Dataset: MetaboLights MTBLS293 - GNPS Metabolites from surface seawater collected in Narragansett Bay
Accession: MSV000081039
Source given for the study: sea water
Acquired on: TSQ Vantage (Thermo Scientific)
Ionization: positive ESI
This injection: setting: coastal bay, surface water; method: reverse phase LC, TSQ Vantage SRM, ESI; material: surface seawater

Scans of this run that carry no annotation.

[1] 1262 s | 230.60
210.037 (100), 213.209 (18), 219.004 (8), 188.994 (7), 212.088 (7), 184.837 (4), 197.990 (4), 157.199 (4), 133.170 (4), 175.081 (4)

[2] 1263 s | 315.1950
297.164 (100), 241.174 (50), 185.143 (35), 206.969 (34), 160.950 (24), 167.189 (23), 287.255 (22), 261.130 (19), 283.299 (19), 197.195 (19)

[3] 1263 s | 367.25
349.273 (100), 335.298 (20), 350.281 (14), 307.138 (11), 317.086 (6), 181.049 (3), 299.103 (3), 321.005 (3), 286.272 (3), 304.198 (2)

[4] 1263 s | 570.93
316.914 (100), 552.973 (30), 552.332 (12), 555.151 (12), 557.687 (9), 507.389 (8), 362.203 (7), 535.083 (7), 542.303 (7), 525.340 (6)

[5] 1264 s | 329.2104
297.158 (100), 128.911 (56), 311.133 (45), 263.229 (36), 185.127 (36), 221.100 (30), 181.055 (24), 273.105 (22), 279.064 (22), 261.217 (21)

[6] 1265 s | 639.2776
620.990 (100), 356.393 (50), 593.473 (48), 581.050 (36), 579.316 (34), 607.369 (26), 601.000 (24), 317.120 (24), 621.962 (20), 522.778 (18)

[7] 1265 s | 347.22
329.159 (100), 315.178 (41), 297.167 (16), 278.940 (16), 264.110 (13), 269.108 (7), 118.970 (6), 227.117 (5), 265.120 (5), 311.269 (5)

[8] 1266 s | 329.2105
298.195 (100), 312.179 (51), 186.137 (40), 222.144 (38), 280.099 (37), 221.124 (31), 264.216 (20), 270.242 (18), 256.157 (18), 289.080 (18)

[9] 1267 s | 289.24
271.086 (100), 245.156 (53), 175.111 (38), 257.206 (36), 247.721 (28), 253.153 (28), 199.085 (23), 233.177 (21), 243.156 (18), 191.106 (16)

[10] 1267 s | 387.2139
183.022 (100), 369.259 (65), 333.110 (28), 319.386 (24), 357.335 (22), 303.127 (20), 239.175 (19), 223.274 (16), 355.358 (16), 326.090 (15)

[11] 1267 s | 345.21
327.197 (100), 313.209 (72), 295.283 (37), 309.257 (20), 187.086 (18), 277.311 (14), 225.199 (11), 262.148 (10), 235.283 (10), 199.163 (8)

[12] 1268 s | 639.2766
622.108 (100), 617.177 (44), 228.289 (39), 592.260 (36), 514.839 (22), 396.326 (22), 580.641 (21), 436.263 (20), 361.956 (14), 391.660 (12)
